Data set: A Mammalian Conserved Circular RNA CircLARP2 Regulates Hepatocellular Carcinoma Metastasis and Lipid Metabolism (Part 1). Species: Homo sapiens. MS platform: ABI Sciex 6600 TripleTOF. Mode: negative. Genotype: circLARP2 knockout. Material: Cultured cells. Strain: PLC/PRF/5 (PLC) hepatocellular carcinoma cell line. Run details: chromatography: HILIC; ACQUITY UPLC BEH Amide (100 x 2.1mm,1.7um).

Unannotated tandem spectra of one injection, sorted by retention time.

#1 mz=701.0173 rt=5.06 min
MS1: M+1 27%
+++ 25-100% at m/z 411.0922; 387.0336; 373.0068; 305.0189; 291.0114; 223.0181; 196.0632; 141.0145.
++ 5-25% at m/z 278.0638; 126.9996.

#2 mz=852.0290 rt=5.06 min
+++ 25-100% at m/z 606.0759; 524.0685; 469.0229; 442.0615; 387.0280; 360.0650; 305.0189.
++ 5-25% at m/z 551.0380; 196.0612; 141.0145.

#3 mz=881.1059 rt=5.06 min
+++ 25-100% at m/z 553.0320; 552.0312; 551.0281; 471.0335; 470.0307; 469.0260; 389.0292; 388.0349; 387.0225; 305.0262.

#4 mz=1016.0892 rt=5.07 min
+++ 25-100% at m/z 770.0832; 688.0765; 606.0759; 551.0248; 524.0750; 469.0199; 387.0253.
++ 5-25% at m/z 852.0809; 633.0401; 442.0704.

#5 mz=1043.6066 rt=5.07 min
+++ 25-100% at m/z 798.0448; 716.0392; 715.0394; 634.0410; 633.0295; 552.0345; 551.0314; 469.0290; 387.0225.
++ 5-25% at m/z 305.0262.

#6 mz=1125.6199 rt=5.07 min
+++ 25-100% at m/z 880.0419; 798.0448; 797.0408; 716.0355; 715.0432; 634.0339; 633.0330; 551.0248; 469.0260; 387.0253.

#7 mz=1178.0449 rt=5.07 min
+++ 25-100% at m/z 798.0488; 797.0527; 716.0280; 715.0319; 634.0587; 634.0481; 633.0330; 551.0281; 469.0260; 387.0225.

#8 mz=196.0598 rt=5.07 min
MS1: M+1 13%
+++ 25-100% at m/z 114.0585.
++ 5-25% at m/z 59.0180.
+ 0-5% at m/z 68.0542.

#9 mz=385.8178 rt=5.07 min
+++ 25-100% at m/z 141.0179; 59.0136.

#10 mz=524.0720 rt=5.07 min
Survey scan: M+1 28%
+++ 25-100% at m/z 196.0573; 141.0162.
++ 5-25% at m/z 278.0661; 114.0555.
+ 0-5% at m/z 223.0160; 59.0126.

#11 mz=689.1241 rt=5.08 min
+++ 25-100% at m/z 361.0709; 278.0614; 197.0640; 196.0593; 141.0179.
++ 5-25% at m/z 360.0650; 306.0258; 305.0213; 279.0675; 223.0181.

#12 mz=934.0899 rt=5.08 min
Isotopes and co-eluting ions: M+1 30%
+++ 25-100% at m/z 688.0765; 606.0724; 551.0281; 524.0685; 469.0290; 442.0645; 387.0280; 305.0189.
++ 5-25% at m/z 770.0871; 360.0677.

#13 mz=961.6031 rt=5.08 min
+++ 25-100% at m/z 634.0410; 633.0366; 552.0345; 551.0314; 470.0338; 469.0290; 387.0253; 305.0238.
++ 5-25% at m/z 716.0392; 715.0357.

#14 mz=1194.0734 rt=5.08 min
+++ 25-100% at m/z 715.0244; 634.0481; 633.0366; 552.0280; 551.0380; 470.0277; 469.0290; 387.0225; 305.0213.
++ 5-25% at m/z 388.0266.

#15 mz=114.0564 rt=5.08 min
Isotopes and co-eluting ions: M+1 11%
+++ 25-100% at m/z 114.0538; 59.0157.

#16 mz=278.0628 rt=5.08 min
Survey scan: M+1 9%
+++ 25-100% at m/z 114.0553.
++ 5-25% at m/z 59.0125.

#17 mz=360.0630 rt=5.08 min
+++ 25-100% at m/z 114.0553.
++ 5-25% at m/z 196.0589; 141.0176; 59.0135.

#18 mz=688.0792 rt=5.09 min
+++ 25-100% at m/z 442.0637; 360.0644; 305.0208; 278.0633; 223.0177; 196.0570; 141.0176.
++ 5-25% at m/z 387.0274; 114.0553.
+ 0-5% at m/z 59.0146.

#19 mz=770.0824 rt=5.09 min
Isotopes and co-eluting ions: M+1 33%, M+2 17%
+++ 25-100% at m/z 524.0644; 442.0667; 387.0191; 360.0591; 305.0183; 278.0609; 223.0177; 196.0570; 141.0160.
++ 5-25% at m/z 469.0252.

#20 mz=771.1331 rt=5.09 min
+++ 25-100% at m/z 443.0628; 442.0667; 387.0191; 361.0676; 360.0670; 305.0233; 278.0609; 223.0198; 196.0570; 141.0126.

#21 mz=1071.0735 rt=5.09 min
+++ 25-100% at m/z 825.1146; 743.1091; 715.0194; 688.0716; 551.0304; 524.0644; 469.0312; 442.0696; 387.0219; 305.0233.

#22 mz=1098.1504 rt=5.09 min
+++ 25-100% at m/z 934.0972; 852.0917; 770.0779; 688.0790; 606.0714.
++ 5-25% at m/z 715.0420; 633.0249; 551.0304; 469.0221; 387.0246.

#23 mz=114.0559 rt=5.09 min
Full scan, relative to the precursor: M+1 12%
+++ 25-100% at m/z 114.0568; 68.0564.

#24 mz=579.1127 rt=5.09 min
+++ 25-100% at m/z 251.1043; 196.0589; 141.0193.
++ 5-25% at m/z 333.1099; 333.0894; 305.0159; 278.0656; 142.0239; 114.0523; 59.0146.

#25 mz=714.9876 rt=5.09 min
+++ 25-100% at m/z 387.0219; 305.0257; 223.0198; 141.0160.
++ 5-25% at m/z 469.0252.

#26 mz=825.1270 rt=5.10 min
+++ 25-100% at m/z 387.0219; 305.0208; 223.0198; 141.0176.
++ 5-25% at m/z 469.0221.
+ 0-5% at m/z 497.1167; 442.0637; 388.0232; 360.0697.

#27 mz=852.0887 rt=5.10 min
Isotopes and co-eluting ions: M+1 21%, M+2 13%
+++ 25-100% at m/z 606.0783; 524.0676; 469.0282; 442.0637; 387.0219; 360.0591; 305.0233.
++ 5-25% at m/z 223.0177; 196.0570; 141.0160.

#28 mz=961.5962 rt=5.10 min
+++ 25-100% at m/z 634.0364; 633.0319; 552.0336; 551.0304; 470.0299; 469.0282; 387.0246; 305.0208.
++ 5-25% at m/z 716.0342; 715.0420.

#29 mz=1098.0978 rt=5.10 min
+++ 25-100% at m/z 934.0886; 852.0794; 770.0740; 688.0716; 633.0214; 606.0749; 551.0238; 469.0252; 387.0219; 305.0233.

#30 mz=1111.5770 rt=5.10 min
+++ 25-100% at m/z 852.0712; 770.0740; 715.0607; 715.0382; 688.0642; 633.0319; 606.0645; 551.0304; 469.0191; 387.0302.

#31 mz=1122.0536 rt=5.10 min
+++ 25-100% at m/z 1040.0493; 1040.0358; 958.0316; 876.0350.
++ 5-25% at m/z 958.9973; 794.0433; 770.0897; 738.9971; 712.0430; 387.0219.

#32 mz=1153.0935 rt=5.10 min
+++ 25-100% at m/z 989.1021; 797.0514; 770.0740; 715.0382; 633.0319; 551.0370; 469.0282; 387.0191; 305.0208; 141.0143.

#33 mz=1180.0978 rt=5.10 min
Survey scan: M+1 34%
+++ 25-100% at m/z 1016.0813; 934.0886; 852.0712; 770.0740; 688.0716.
++ 5-25% at m/z 1098.0839; 797.0514; 715.0382; 633.0284; 551.0271.

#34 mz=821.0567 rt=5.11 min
+++ 25-100% at m/z 656.9943; 574.9911; 492.9899; 410.9861.
++ 5-25% at m/z 738.9857; 575.9990; 493.9950; 328.9861.
+ 0-5% at m/z 658.0067; 411.9866.

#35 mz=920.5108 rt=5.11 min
+++ 25-100% at m/z 715.0307; 633.0320; 552.0336; 551.0271; 470.0299; 469.0282; 387.0219; 305.0233; 223.0198; 141.0160.

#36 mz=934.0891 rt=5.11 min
+++ 25-100% at m/z 688.0753; 606.0680; 551.0271; 524.0708; 469.0252; 442.0637; 387.0219; 305.0208.
++ 5-25% at m/z 770.0740; 360.0617.

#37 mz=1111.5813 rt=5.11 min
+++ 25-100% at m/z 715.0194; 688.0642; 633.0425; 606.0784; 551.0304; 524.0740; 469.0374; 442.0637; 387.0274; 305.0159.

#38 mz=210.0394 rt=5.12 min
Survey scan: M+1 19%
+++ 25-100% at m/z 128.0372.
+ 0-5% at m/z 127.6384; 45.9970.

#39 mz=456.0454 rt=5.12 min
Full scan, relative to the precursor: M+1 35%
+++ 25-100% at m/z 210.0365; 196.0589; 128.0340; 114.0583.
++ 5-25% at m/z 232.0187; 141.0160.
+ 0-5% at m/z 314.0164; 211.0396; 127.9926.

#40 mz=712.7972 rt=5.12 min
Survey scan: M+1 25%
+++ 25-100% at m/z 210.0345; 128.0324.
++ 5-25% at m/z 232.0165; 211.0335; 196.0609; 141.0143.
+ 0-5% at m/z 129.0424; 127.9958; 114.0598; 114.0493.

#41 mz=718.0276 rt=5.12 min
+++ 25-100% at m/z 390.0325; 389.0286; 388.0315; 308.0295; 307.0291; 306.0253; 305.0208; 224.0240; 223.0198; 141.0160.

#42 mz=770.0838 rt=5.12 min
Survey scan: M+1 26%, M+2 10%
+++ 25-100% at m/z 524.0740; 442.0667; 387.0246; 360.0617; 305.0183; 278.0656; 223.0198; 196.0570; 141.0143.
++ 5-25% at m/z 469.0191.

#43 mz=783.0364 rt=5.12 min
+++ 25-100% at m/z 478.0330; 442.0608; 387.0302; 360.0617; 305.0233; 278.0633; 196.0609.
++ 5-25% at m/z 396.0244; 373.0062; 141.0143.

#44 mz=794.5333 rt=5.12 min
+++ 25-100% at m/z 478.0330; 442.0696; 396.0384; 387.0274; 387.0108; 360.0644; 305.0159; 291.0013; 223.0135; 141.0210.

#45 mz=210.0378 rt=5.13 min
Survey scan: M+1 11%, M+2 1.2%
+++ 25-100% at m/z 128.0358.

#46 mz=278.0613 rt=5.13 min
+++ 25-100% at m/z 114.0570.
++ 5-25% at m/z 128.0390; 59.0158.

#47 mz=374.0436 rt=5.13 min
+++ 25-100% at m/z 128.0358.
++ 5-25% at m/z 210.0390; 114.0540.
+ 0-5% at m/z 150.0174.

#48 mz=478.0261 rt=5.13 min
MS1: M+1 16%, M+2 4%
+++ 25-100% at m/z 232.0169; 210.0369; 128.0342.
++ 5-25% at m/z 314.0220; 150.0157.

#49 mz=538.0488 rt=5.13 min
+++ 25-100% at m/z 210.0390; 128.0358.
++ 5-25% at m/z 314.0220; 232.0191; 141.0146.
+ 0-5% at m/z 292.0335.

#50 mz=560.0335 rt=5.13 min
+++ 25-100% at m/z 314.0220; 232.0191; 210.0410.
++ 5-25% at m/z 128.0390.
+ 0-5% at m/z 396.0307; 315.0138; 292.0455; 150.0226; 141.0179.

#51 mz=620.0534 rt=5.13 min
+++ 25-100% at m/z 314.0195; 210.0369.
++ 5-25% at m/z 396.0251; 374.0443; 292.0383; 232.0212; 141.0179; 128.0358.
+ 0-5% at m/z 478.0338; 315.0188.

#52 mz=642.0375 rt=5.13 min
+++ 25-100% at m/z 396.0279; 314.0195.
++ 5-25% at m/z 478.0216; 292.0431; 232.0191; 210.0369.

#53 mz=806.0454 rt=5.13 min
+++ 25-100% at m/z 642.0412; 560.0330; 478.0308; 396.0195; 314.0245.
+ 0-5% at m/z 561.0377; 479.0451; 396.9848; 232.0276.

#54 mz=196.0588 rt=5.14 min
+++ 25-100% at m/z 114.0570.
+ 0-5% at m/z 68.0531; 59.0180.

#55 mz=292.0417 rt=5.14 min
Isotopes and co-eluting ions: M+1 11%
+++ 25-100% at m/z 128.0358.

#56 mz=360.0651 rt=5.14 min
+++ 25-100% at m/z 196.0613; 128.0358; 114.0540.
++ 5-25% at m/z 141.0196; 59.0126.

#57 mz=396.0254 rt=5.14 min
+++ 25-100% at m/z 232.0234; 150.0174; 128.0374.
++ 5-25% at m/z 210.0410.

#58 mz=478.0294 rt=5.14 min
+++ 25-100% at m/z 232.0169; 150.0157.
++ 5-25% at m/z 314.0220.

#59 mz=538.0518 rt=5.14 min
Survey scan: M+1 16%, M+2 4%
+++ 25-100% at m/z 210.0390; 128.0342.
++ 5-25% at m/z 314.0220; 232.0191.
+ 0-5% at m/z 292.0407; 141.0162.

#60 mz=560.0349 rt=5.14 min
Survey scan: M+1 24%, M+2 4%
+++ 25-100% at m/z 314.0245; 232.0212; 210.0369.
++ 5-25% at m/z 128.0342.
+ 0-5% at m/z 396.0363; 396.0112; 292.0407; 150.0260; 141.0146.

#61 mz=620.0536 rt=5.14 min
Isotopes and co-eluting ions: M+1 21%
+++ 25-100% at m/z 314.0220; 210.0369.
++ 5-25% at m/z 396.0223; 374.0443; 292.0431; 232.0212; 128.0342.
+ 0-5% at m/z 478.0277; 141.0179.

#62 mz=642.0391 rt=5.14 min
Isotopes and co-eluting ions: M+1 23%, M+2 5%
+++ 25-100% at m/z 396.0251; 314.0220; 210.0390.
++ 5-25% at m/z 478.0338; 374.0334; 292.0455; 232.0212; 128.0358.
+ 0-5% at m/z 315.0287; 141.0162.

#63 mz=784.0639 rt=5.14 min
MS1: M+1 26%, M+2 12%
+++ 25-100% at m/z 560.0330; 478.0246; 456.0410; 396.0223; 314.0220.
++ 5-25% at m/z 642.0341; 538.0438; 374.0443; 292.0407; 210.0349.

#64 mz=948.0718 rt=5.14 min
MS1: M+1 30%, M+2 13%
+++ 25-100% at m/z 724.0365; 642.0341; 560.0330; 478.0308.
++ 5-25% at m/z 806.0355; 620.0549; 456.0380; 396.0168; 374.0443; 314.0195.

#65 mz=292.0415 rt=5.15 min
+++ 25-100% at m/z 128.0341.

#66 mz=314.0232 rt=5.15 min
+++ 25-100% at m/z 150.0172; 128.0357.

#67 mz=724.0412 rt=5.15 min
+++ 25-100% at m/z 478.0334; 396.0247; 314.0217.
++ 5-25% at m/z 560.0324; 232.0188.
+ 0-5% at m/z 360.0647; 315.0284; 196.0552; 141.0211.

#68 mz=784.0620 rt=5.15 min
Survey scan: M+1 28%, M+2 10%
+++ 25-100% at m/z 560.0324; 478.0241; 396.0275; 374.0411; 314.0241.
++ 5-25% at m/z 642.0369; 456.0435; 305.0211; 292.0380; 210.0367.

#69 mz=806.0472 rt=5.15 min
+++ 25-100% at m/z 560.0324; 478.0303; 396.0275; 314.0241.
++ 5-25% at m/z 642.0405; 456.0465.
+ 0-5% at m/z 479.0354; 374.0466; 292.0404; 210.0367.

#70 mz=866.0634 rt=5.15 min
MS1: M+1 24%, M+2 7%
+++ 25-100% at m/z 642.0334; 560.0291; 478.0241.
++ 5-25% at m/z 724.0471; 538.0465; 456.0465; 396.0219; 374.0411; 314.0217; 210.0387.

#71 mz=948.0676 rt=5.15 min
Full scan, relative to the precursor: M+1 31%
+++ 25-100% at m/z 724.0319; 642.0334; 560.0324; 478.0272.
++ 5-25% at m/z 888.0585; 806.0386; 620.0473; 456.0465; 396.0247; 305.0235.

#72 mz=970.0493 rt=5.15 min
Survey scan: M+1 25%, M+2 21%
+++ 25-100% at m/z 806.0427; 724.0395; 642.0334; 560.0258; 478.0272.
++ 5-25% at m/z 396.0275; 314.0241.
+ 0-5% at m/z 888.0417; 643.0342; 561.0338.

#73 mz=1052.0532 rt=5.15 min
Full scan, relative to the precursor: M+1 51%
+++ 25-100% at m/z 888.0375; 806.0427; 724.0357; 642.0334; 560.0291.
++ 5-25% at m/z 970.0430; 478.0272.
+ 0-5% at m/z 807.0163; 725.0342; 396.0219.

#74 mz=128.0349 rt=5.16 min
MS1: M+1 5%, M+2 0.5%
+++ 25-100% at m/z 128.0372; 85.0308; 82.0246; 45.9942.

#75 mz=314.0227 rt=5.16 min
+++ 25-100% at m/z 150.0172; 128.0341.
++ 5-25% at m/z 232.0231.
+ 0-5% at m/z 114.0524.

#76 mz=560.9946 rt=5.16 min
+++ 25-100% at m/z 396.9900; 315.0259; 314.9810; 314.0266; 233.0259; 232.0188; 150.0155.
++ 5-25% at m/z 397.0348; 232.9894; 232.9787.

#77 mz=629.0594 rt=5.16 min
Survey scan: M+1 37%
+++ 25-100% at m/z 405.0205; 383.0490; 323.0269.
++ 5-25% at m/z 487.0276; 315.0185; 314.9835; 314.0167; 301.0048; 233.0259; 232.0210.

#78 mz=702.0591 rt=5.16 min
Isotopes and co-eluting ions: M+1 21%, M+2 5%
+++ 25-100% at m/z 478.0272; 396.0247; 374.0439; 314.0217; 292.0380; 210.0367.
++ 5-25% at m/z 560.0258; 456.0495; 232.0167; 128.0341.

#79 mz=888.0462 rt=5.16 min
+++ 25-100% at m/z 642.0334; 560.0258; 478.0272; 396.0191.
++ 5-25% at m/z 724.0433; 374.0493; 314.0192; 292.0380; 210.0347.
+ 0-5% at m/z 561.0172.

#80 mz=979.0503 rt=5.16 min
+++ 25-100% at m/z 815.0396; 733.0242; 724.0244; 651.0369; 642.0227; 569.0365; 560.0324; 478.0364; 396.0163; 387.0277.

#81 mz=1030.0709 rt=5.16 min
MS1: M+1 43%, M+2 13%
+++ 25-100% at m/z 888.0459; 806.0386; 724.0433; 642.0369.
++ 5-25% at m/z 970.0474; 560.0324; 478.0334.
+ 0-5% at m/z 807.0562; 725.0342; 702.0453.

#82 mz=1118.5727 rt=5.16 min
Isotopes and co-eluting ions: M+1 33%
+++ 25-100% at m/z 970.0299; 806.0466; 797.0521; 724.0357; 715.0388; 642.0441; 551.0242; 469.0255; 387.0249; 305.0235.

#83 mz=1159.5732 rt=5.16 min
+++ 25-100% at m/z 970.0649; 888.0333; 806.0347; 797.0481; 715.0275; 633.0148; 551.0276; 469.0195; 387.0222; 305.0260.

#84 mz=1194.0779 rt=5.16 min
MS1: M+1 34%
+++ 25-100% at m/z 1134.0411; 1052.0569; 970.0343; 888.0375; 806.0386.
++ 5-25% at m/z 971.0455; 724.0395; 642.0227; 387.0139.
+ 0-5% at m/z 633.0254.

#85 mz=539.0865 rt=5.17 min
+++ 25-100% at m/z 315.0313; 211.0442; 210.0370; 129.0426; 128.0374.
++ 5-25% at m/z 314.0270; 293.0069; 233.0240; 232.0277; 211.0074.

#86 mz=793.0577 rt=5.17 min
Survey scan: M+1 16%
+++ 25-100% at m/z 651.0270; 569.0574; 569.0339; 211.0421; 210.0431; 129.0410; 128.0342.
++ 5-25% at m/z 314.0196; 233.0197; 141.0146.

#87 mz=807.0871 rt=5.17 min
+++ 25-100% at m/z 561.0345; 560.0231; 479.0299; 478.9930; 478.0247; 397.0241; 396.0280; 315.0263; 314.0221.
++ 5-25% at m/z 396.9933.

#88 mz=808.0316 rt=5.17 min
+++ 25-100% at m/z 666.0052; 583.9999; 562.0267; 560.0265; 480.0391; 479.0330; 478.0309; 397.0241; 396.0252; 314.0295.

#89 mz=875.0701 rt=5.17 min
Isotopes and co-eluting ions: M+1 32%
+++ 25-100% at m/z 733.0404; 651.0592; 651.0305; 569.0205; 305.0165.
++ 5-25% at m/z 551.0283; 487.0282; 469.0353; 387.0171; 141.0163.

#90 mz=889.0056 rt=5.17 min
+++ 25-100% at m/z 725.0465; 643.0422; 642.0378; 561.0311; 560.0331; 479.0422; 478.0370; 396.0280.
++ 5-25% at m/z 397.0353; 315.0213.

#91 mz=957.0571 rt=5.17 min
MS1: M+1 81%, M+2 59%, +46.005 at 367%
+++ 25-100% at m/z 815.0245; 733.0328; 651.0198; 643.0280; 569.0272; 561.0311; 551.0316; 396.0252; 387.0226; 305.0190.

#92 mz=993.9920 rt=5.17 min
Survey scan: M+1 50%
+++ 25-100% at m/z 830.0114; 747.9986; 665.9835.
++ 5-25% at m/z 912.0369; 911.9733; 830.9874; 830.0479; 469.0262; 305.0214; 141.0113.

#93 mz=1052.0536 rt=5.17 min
+++ 25-100% at m/z 888.0386; 806.0477; 724.0404; 642.0413; 560.0298.
++ 5-25% at m/z 970.0618; 643.0422; 478.0340.
+ 0-5% at m/z 889.0313; 725.0352.

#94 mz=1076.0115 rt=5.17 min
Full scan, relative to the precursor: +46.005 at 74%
+++ 25-100% at m/z 993.9889; 912.0114; 829.9993; 806.0397; 724.0366; 560.0298.
++ 5-25% at m/z 888.0512; 747.9794; 724.0178; 642.0128.

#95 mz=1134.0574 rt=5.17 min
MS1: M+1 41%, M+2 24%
+++ 25-100% at m/z 970.0443; 888.0470; 806.0357; 724.0366; 642.0378.
++ 5-25% at m/z 1052.0537; 715.0209; 469.0201; 387.0282; 305.0263.

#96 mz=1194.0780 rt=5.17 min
+++ 25-100% at m/z 1134.0568; 970.0530; 888.0386; 806.0397.
++ 5-25% at m/z 1052.0719; 971.0555; 724.0366; 642.0306; 560.0331.
+ 0-5% at m/z 1053.0566.

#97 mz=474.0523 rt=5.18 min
+++ 25-100% at m/z 228.0510; 146.0478.
++ 5-25% at m/z 116.0374.
+ 0-5% at m/z 332.0369; 250.0328; 141.0146; 74.0254.

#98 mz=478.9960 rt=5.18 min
+++ 25-100% at m/z 233.0219; 232.9833; 232.0213; 146.0478.
++ 5-25% at m/z 315.0213; 314.9814; 314.0121; 228.0531; 151.0242; 150.0209.

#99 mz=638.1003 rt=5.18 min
+++ 25-100% at m/z 332.0318; 228.0488; 141.0179.
++ 5-25% at m/z 414.0263; 392.0506; 310.0507; 305.0214; 223.0182; 146.0495.
+ 0-5% at m/z 210.0390.

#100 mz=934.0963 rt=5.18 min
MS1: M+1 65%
+++ 25-100% at m/z 715.0322; 633.0191; 606.0761; 551.0349; 524.0687; 469.0292; 442.0646; 387.0254; 305.0190; 141.0196.
